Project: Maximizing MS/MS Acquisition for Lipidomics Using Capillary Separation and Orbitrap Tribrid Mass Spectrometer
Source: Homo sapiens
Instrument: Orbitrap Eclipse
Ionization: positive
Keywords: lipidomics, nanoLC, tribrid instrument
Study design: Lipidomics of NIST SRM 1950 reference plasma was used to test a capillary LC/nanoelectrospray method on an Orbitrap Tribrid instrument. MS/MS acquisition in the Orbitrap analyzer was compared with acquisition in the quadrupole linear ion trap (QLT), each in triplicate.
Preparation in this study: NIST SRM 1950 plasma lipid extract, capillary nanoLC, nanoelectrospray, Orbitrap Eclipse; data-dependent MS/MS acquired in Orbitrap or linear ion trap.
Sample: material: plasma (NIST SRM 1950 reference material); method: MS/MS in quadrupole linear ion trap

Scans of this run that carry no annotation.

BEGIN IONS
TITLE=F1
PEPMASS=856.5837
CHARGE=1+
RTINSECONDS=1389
86.097 9
104.109 2
135.058 3
184.066 100
184.983 15
268.110 3
283.003 31
284.017 4
575.472 10
597.621 5
END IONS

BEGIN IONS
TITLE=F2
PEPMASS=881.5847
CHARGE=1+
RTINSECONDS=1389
104.082 30
183.957 100
268.057 25
282.966 81
283.839 33
307.794 22
313.213 22
488.160 21
489.365 26
505.172 30
532.255 21
538.519 26
598.486 30
599.490 36
603.548 34
604.544 74
621.298 22
790.253 25
END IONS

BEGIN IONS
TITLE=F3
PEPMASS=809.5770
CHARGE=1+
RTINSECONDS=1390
86.111 5
125.038 2
184.037 100
185.067 32
186.094 21
187.079 3
END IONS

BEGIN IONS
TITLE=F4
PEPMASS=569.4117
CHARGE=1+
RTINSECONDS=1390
241.002 8
255.022 18
257.048 7
323.130 52
325.115 8
337.049 17
339.075 19
369.356 5
405.155 90
407.198 24
419.216 7
421.182 17
457.312 31
487.285 59
489.252 33
505.130 3
512.963 4
513.384 100
END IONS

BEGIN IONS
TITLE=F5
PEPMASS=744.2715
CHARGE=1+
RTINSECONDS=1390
68.980 10
146.929 19
184.163 50
240.258 15
241.229 22
286.224 22
490.007 12
490.926 13
497.832 7
512.794 9
534.039 7
539.955 12
599.514 7
619.448 7
620.492 8
621.540 100
622.156 13
701.350 17
END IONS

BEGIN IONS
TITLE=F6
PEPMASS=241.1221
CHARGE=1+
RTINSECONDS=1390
54.934 5
56.923 100
69.012 5
70.988 2
80.880 3
83.015 4
95.077 3
97.042 3
105.089 5
109.115 5
111.035 3
153.057 2
157.086 3
159.013 2
185.046 15
199.165 2
213.110 3
223.029 6
END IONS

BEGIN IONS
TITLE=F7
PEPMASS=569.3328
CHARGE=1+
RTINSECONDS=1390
254.937 11
255.975 11
323.104 32
324.092 46
338.086 15
338.988 13
339.997 17
405.167 37
406.146 100
407.110 12
408.158 25
422.186 18
458.244 23
487.252 16
488.269 80
490.218 43
513.376 10
514.398 84
END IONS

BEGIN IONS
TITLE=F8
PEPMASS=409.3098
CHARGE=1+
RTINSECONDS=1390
57.018 40
69.060 6
81.012 4
83.035 6
95.126 6
101.018 11
111.085 14
121.109 4
123.145 5
129.066 6
163.098 5
189.065 4
229.043 15
241.181 18
270.900 8
297.213 100
353.318 12
391.373 5
END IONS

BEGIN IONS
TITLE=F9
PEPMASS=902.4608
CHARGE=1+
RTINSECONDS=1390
83.079 2
91.024 3
95.085 3
97.002 3
104.139 4
109.136 2
119.104 4
121.050 4
133.127 3
203.204 4
265.151 4
269.232 2
305.992 21
339.279 46
343.304 2
602.290 2
625.533 100
633.371 2
END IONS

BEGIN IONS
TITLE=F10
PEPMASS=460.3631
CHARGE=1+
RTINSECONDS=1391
56.993 15
85.079 17
109.131 13
119.049 12
149.036 30
150.997 21
159.039 54
159.969 12
167.074 26
195.047 100
223.155 16
225.154 10
227.002 19
239.106 21
241.121 14
300.803 13
384.194 51
405.297 24
END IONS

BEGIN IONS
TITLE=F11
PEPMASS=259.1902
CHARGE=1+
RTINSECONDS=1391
56.894 16
71.036 15
95.007 17
99.115 18
100.974 28
106.980 19
109.104 18
110.993 30
120.996 19
123.079 36
129.063 18
149.093 21
174.949 15
189.210 25
199.059 17
217.052 20
241.094 24
259.194 100
END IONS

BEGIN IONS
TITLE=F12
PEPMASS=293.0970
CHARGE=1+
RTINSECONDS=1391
56.975 11
58.959 9
69.036 9
70.935 11
81.085 12
85.085 6
95.106 8
97.096 8
101.078 69
109.148 13
111.149 7
121.073 6
123.042 100
131.090 6
135.049 7
149.005 44
196.996 9
275.172 8
END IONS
